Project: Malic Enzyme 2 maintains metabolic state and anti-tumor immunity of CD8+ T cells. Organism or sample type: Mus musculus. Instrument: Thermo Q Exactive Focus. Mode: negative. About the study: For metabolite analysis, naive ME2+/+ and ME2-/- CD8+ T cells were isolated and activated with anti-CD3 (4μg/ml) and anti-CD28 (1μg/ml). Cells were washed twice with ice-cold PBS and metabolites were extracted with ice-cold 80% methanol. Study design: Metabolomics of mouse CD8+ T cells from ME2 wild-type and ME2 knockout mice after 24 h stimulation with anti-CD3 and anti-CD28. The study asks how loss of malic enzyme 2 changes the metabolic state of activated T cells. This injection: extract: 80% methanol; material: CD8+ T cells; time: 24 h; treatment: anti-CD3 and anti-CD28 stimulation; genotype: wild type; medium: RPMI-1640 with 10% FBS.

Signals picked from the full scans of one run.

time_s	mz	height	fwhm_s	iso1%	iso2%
602	146.046	5.5e5	9	-	-
602	297.014	1.8e5	14	-	-
603	281.112	3.8e5	12	23	-
603	243.063	3.3e5	18	-	-
603	236.079	3.1e5	8	-	-
603	207.976	2.2e5	13	-	-
603	255.982	2.0e5	15	-	-
603	146.961	1.4e5	23	-	-
603	101.061	1.3e5	46	-	-
604	106.041	7.5e5	4	-	-
605	112.986	9.7e5	11	-	-
605	213.094	1.5e5	16	-	-
606	131.091	1.3e6	5	3	-
606	198.075	5.1e5	29	-	-
606	182.989	2.4e5	324	-	-
606	242.177	1.6e5	77	-	-
607	111.020	5.1e5	4	-	-
607	176.984	4.3e5	8	-	-
607	170.080	2.3e5	13	-	-
608	127.001	1.6e6	11	-	-
608	188.046	2.9e5	20	-	-
608	283.164	2.3e5	14	-	-
608	95.980	1.7e5	29	-	-
608	228.932	1.6e5	11	-	-
608	130.091	1.4e5	12	-	-
608	134.973	1.3e5	24	-	-
609	287.053	1.2e6	6	12	-
609	106.041	6.0e5	4	-	-
609	187.098	2.0e5	11	-	-
609	204.971	1.6e5	27	-	-
609	269.965	1.4e5	14	-	-
610	119.017	1.8e6	17	-	-
610	76.970	7.8e5	13	-	-
610	128.036	5.6e5	5	-	-
610	176.984	5.2e5	5	-	-
610	307.113	5.1e5	17	-	-
610	92.928	1.7e5	27	-	-
611	115.040	4.3e5	5	-	-
612	201.021	2.1e5	35	-	-
612	179.038	2.0e5	24	-	-
614	106.041	1.4e6	3	-	-
614	172.958	7.4e5	12	-	-
615	146.966	1.4e6	8	-	-
615	131.091	9.8e5	14	-	-
615	196.995	3.8e5	43	-	-
615	151.061	3.2e5	24	-	-
618	146.966	1.4e6	5	-	-
621	127.002	1.8e6	9	-	-
621	73.030	6.3e5	7	-	-
621	154.948	2.7e5	40	-	-
621	116.072	4.0e5	53	-	-
621	138.020	3.7e5	19	-	-
621	119.947	3.3e5	35	-	-
622	106.041	9.7e5	5	-	-
622	109.041	1.6e5	5	-	-
624	73.030	6.6e5	6	-	-
624	205.160	3.5e5	30	-	-
626	106.041	1.0e6	5	-	-
626	212.075	6.1e5	120	-	-
626	115.077	2.1e5	78	-	-
626	109.041	1.6e5	5	-	-
626	132.057	1.4e5	9	-	-
626	91.030	1.3e5	11	-	-
627	127.002	2.0e6	5	-	-
627	115.040	4.2e5	14	-	-
627	181.072	2.1e5	12	-	-
627	311.169	1.3e5	82	-	-
628	146.966	1.2e6	5	-	-
629	202.988	1.9e6	23	-	-
630	116.935	1.3e6	24	-	-
630	112.986	9.7e5	21	-	-
630	172.958	6.4e5	5	-	-
631	127.002	2.0e6	5	-	-
631	146.966	1.2e6	4	-	-
631	121.030	9.6e5	14	-	-
631	71.014	2.6e5	18	-	-
631	171.139	9.0e5	12	-	-
631	179.038	1.7e5	12	-	-
633	94.981	1.6e6	30	-	-
633	212.091	1.5e6	14	10	-
633	283.164	2.6e5	8	-	-
634	172.958	5.5e5	66	-	-
634	215.065	3.2e5	11	-	-
634	181.072	2.5e5	7	-	-
635	73.030	5.8e5	84	-	-
635	288.077	4.9e5	14	15	-
636	106.041	1.1e6	4	-	-
636	132.057	1.5e5	8	-	-
637	119.017	1.1e6	10	-	-
638	112.923	3.3e5	156	-	-
638	181.072	2.7e5	4	-	-
639	157.124	5.8e5	100	-	-
641	216.997	1.5e5	16	-	-
642	180.067	4.5e5	61	-	-
642	138.020	3.9e5	97	9	-
643	174.993	1.4e6	27	-	-
643	215.052	2.4e5	193	-	-
644	179.056	1.5e6	20	-	-
644	216.997	1.8e5	13	-	-
644	232.925	1.4e5	36	-	-
